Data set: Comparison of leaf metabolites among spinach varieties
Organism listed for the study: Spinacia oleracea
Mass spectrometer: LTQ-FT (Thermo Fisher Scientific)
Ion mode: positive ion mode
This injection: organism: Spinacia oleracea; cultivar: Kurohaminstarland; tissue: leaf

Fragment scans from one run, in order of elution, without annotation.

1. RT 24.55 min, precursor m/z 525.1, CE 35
high:
347.1 / 348.1 / 349.1

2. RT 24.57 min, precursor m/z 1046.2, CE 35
high:
798.6 / 938.4
mid:
808.2

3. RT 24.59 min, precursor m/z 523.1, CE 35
high:
347.1

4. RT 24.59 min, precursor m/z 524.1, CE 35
high:
347.1 / 348.1

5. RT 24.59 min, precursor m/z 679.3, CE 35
high:
522.1 / 643.2 / 647.2
mid:
464.3 / 490.2 / 508.0 / 611.3 / 629.1 / 661.1
low:
315.2 / 401.2 / 619.1

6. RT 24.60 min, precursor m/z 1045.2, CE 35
high:
892.5

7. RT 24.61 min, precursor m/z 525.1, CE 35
high:
347.1 / 348.1 / 349.1

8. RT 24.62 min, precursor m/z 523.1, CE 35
high:
347.1

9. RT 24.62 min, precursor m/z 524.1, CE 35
high:
347.1 / 348.1

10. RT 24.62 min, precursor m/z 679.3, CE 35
high:
522.1 / 643.1 / 647.1
mid:
464.3 / 490.2 / 611.2 / 629.1 / 661.2
low:
401.2 / 508.1 / 603.1 / 619.1

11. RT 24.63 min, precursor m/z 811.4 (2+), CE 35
high:
680.2 / 736.7 / 737.4
mid:
666.5 / 681.0 / 723.0 / 728.2 / 788.5 / 1165.5
low:
665.9 / 793.8 / 794.6 / 995.4 / 1065.4 / 1066.4 / 1164.5 / 1166.5 / 1222.5

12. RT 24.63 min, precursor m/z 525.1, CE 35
high:
347.1 / 348.1 / 349.1

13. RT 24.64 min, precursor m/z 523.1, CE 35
high:
347.1

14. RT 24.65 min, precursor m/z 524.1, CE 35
high:
347.2 / 348.1

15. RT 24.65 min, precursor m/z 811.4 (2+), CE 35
high:
680.2 / 736.9
mid:
666.3 / 680.8 / 722.8 / 788.5 / 1165.5
low:
667.0 / 727.9 / 737.9 / 793.3 / 794.1 / 1066.4 / 1164.6 / 1166.6 / 1222.6

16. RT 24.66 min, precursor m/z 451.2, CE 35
high:
133.3 / 173.3 / 191.2 / 208.6 / 209.3
mid:
131.2 / 217.2 / 261.2 / 283.0 / 329.3 / 352.9 / 362.8 / 405.0 / 407.2 / 421.6 / 423.0 / 433.3 / 441.6

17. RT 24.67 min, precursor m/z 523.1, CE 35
high:
347.1

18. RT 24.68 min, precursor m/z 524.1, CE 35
high:
347.1 / 348.1

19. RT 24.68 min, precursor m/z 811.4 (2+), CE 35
high:
680.1 / 736.3 / 737.0
mid:
666.1 / 680.9 / 722.6 / 788.1 / 793.3 / 1164.5 / 1165.5
low:
728.1 / 788.9 / 794.0 / 1065.4 / 1066.4 / 1166.6 / 1221.5 / 1222.5

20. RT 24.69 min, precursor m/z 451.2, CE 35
high:
133.2 / 191.1 / 209.2
mid:
137.2 / 173.1 / 208.4 / 352.9 / 379.3 / 432.5 / 433.2
low:
289.3 / 297.3 / 346.3 / 355.0 / 361.1 / 387.1 / 389.2 / 408.5

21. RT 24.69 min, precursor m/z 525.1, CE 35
high:
347.1 / 348.1 / 349.1

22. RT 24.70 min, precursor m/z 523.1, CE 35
high:
347.1

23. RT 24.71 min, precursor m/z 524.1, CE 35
high:
347.1 / 348.1

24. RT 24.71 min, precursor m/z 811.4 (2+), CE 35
high:
680.2 / 736.9
mid:
666.2 / 681.0 / 722.9 / 788.2 / 1164.4 / 1165.5 / 1222.5
low:
667.0 / 728.1 / 737.9 / 789.0 / 793.5 / 1065.5 / 1066.5 / 1166.6

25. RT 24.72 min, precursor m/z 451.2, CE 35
high:
133.3 / 191.2 / 209.0 / 433.1
mid:
173.1 / 352.7 / 393.0 / 404.6 / 415.2 / 428.8 / 434.2
low:
163.3 / 289.2 / 295.9 / 367.5 / 394.1 / 405.4 / 408.2

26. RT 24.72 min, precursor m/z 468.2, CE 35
high:
450.4 / 451.1
mid:
190.9 / 208.8 / 369.2 / 380.1 / 432.1 / 437.2 / 459.0
low:
133.2 / 271.3 / 280.2 / 303.2 / 309.3 / 340.5 / 390.0 / 438.0 / 445.1

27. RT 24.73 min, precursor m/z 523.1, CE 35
high:
347.1

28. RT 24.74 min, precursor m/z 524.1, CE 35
high:
347.1 / 348.1

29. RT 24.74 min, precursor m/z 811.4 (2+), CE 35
high:
680.4 / 736.8
mid:
666.1 / 722.9 / 737.5 / 788.5 / 793.6 / 1164.6 / 1165.5
low:
666.8 / 723.6 / 728.0 / 1065.5 / 1066.5 / 1166.6 / 1222.5 / 1223.5

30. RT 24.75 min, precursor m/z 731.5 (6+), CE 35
high:
799.2 / 826.3 / 831.9
mid:
688.7 / 693.4 / 709.7 / 790.1 / 793.7 / 795.6 / 828.1 / 838.5 / 950.1 / 998.6
low:
822.8 / 828.8 / 839.2 / 964.4 / 991.1
